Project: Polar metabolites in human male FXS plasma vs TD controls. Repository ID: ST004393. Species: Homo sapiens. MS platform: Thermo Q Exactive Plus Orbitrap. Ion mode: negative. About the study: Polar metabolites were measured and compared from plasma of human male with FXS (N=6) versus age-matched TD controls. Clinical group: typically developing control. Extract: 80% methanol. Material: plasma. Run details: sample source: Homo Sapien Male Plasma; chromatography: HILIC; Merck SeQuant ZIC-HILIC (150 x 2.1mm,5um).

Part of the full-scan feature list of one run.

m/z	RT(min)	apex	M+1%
123.019	10.33	1.7e5	-
164.046	10.33	1.7e5	-
156.056	10.33	1.7e5	-
200.093	10.33	1.6e5	-
191.093	10.33	1.5e5	-
142.040	10.33	1.4e5	-
212.094	10.33	1.4e5	-
166.061	10.33	1.4e5	-
161.082	10.33	1.3e5	-
226.073	10.33	1.3e5	-
152.045	10.33	1.3e5	-
146.054	10.33	1.2e5	-
203.093	10.33	1.2e5	-
213.078	10.33	1.2e5	-
169.051	10.33	1.2e5	-
200.057	10.33	1.2e5	-
229.084	10.33	1.2e5	-
148.062	10.33	1.1e5	-
211.073	10.33	1.1e5	-
162.077	10.33	1.1e5	-
158.071	10.33	1.1e5	-
191.057	10.33	1.1e5	-
96.055	10.33	1.1e5	-
199.062	10.33	1.1e5	-
205.073	10.33	1.1e5	-
162.030	10.33	1.0e5	-
164.082	10.33	1.0e5	-
176.057	10.33	1.0e5	-
165.077	10.33	9.5e4	-
117.045	10.33	9.2e4	-
227.105	10.33	9.2e4	-
177.041	10.33	9.2e4	-
176.046	10.33	9.1e4	-
147.055	10.33	9.1e4	-
217.072	10.33	8.3e4	-
149.035	10.33	8.1e4	-
140.045	10.33	8.0e4	-
126.019	10.33	7.9e4	-
188.093	10.33	7.9e4	-
218.068	10.33	7.8e4	-
118.004	10.33	7.7e4	-
267.100	10.33	7.1e4	-
138.019	10.33	6.6e4	-
153.030	10.33	6.5e4	-
149.008	10.35	1.6e5	-
103.998	10.35	7.5e4	-
253.084	10.35	6.9e4	-
136.006	10.38	1.8e5	-
237.124	10.40	6.3e5	-
133.051	10.40	4.7e5	-
172.965	10.40	1.1e5	-
146.024	10.40	9.8e4	-
95.012	10.40	7.9e4	-
112.936	10.40	6.6e4	-
293.176	10.42	3.2e5	-
221.154	10.42	8.8e4	-
117.055	10.42	7.7e4	-
166.017	10.45	1.4e5	-
134.017	10.45	1.2e5	-
168.980	10.47	1.2e5	-
274.141	10.47	1.0e5	8
120.995	10.47	7.1e4	-
172.950	10.50	1.2e5	-
135.030	10.50	9.6e4	-
94.950	10.50	6.8e4	-
235.953	10.50	6.5e4	-
133.051	10.52	5.1e5	-
139.006	10.52	1.9e5	-
94.991	10.52	1.6e5	-
199.073	10.52	1.0e5	-
169.051	10.52	9.8e4	-
251.105	10.52	7.3e4	-
176.082	10.52	7.3e4	-
162.959	10.52	6.9e4	-
78.958	10.54	3.6e5	-
256.991	10.54	3.6e5	-
74.992	10.54	1.9e5	-
94.976	10.54	1.5e5	-
76.003	10.54	9.3e4	-
140.045	10.54	8.7e4	-
98.035	10.54	8.7e4	-
191.093	10.54	7.3e4	-
201.135	10.54	7.3e4	-
165.066	10.54	6.9e4	-
162.030	10.54	6.7e4	-
172.969	10.57	1.2e5	-
193.090	10.57	7.9e4	-
236.023	10.57	7.5e4	-
262.068	10.57	6.7e4	-
273.073	10.57	1.1e5	-
205.035	10.59	2.0e5	-
94.950	10.59	6.9e4	-
91.029	10.62	6.6e5	-
133.051	10.62	5.3e5	-
94.003	10.62	1.7e5	-
138.030	10.62	1.5e5	-
135.067	10.62	1.4e5	-
203.093	10.62	1.2e5	-
162.077	10.62	1.1e5	-
204.088	10.62	9.0e4	-
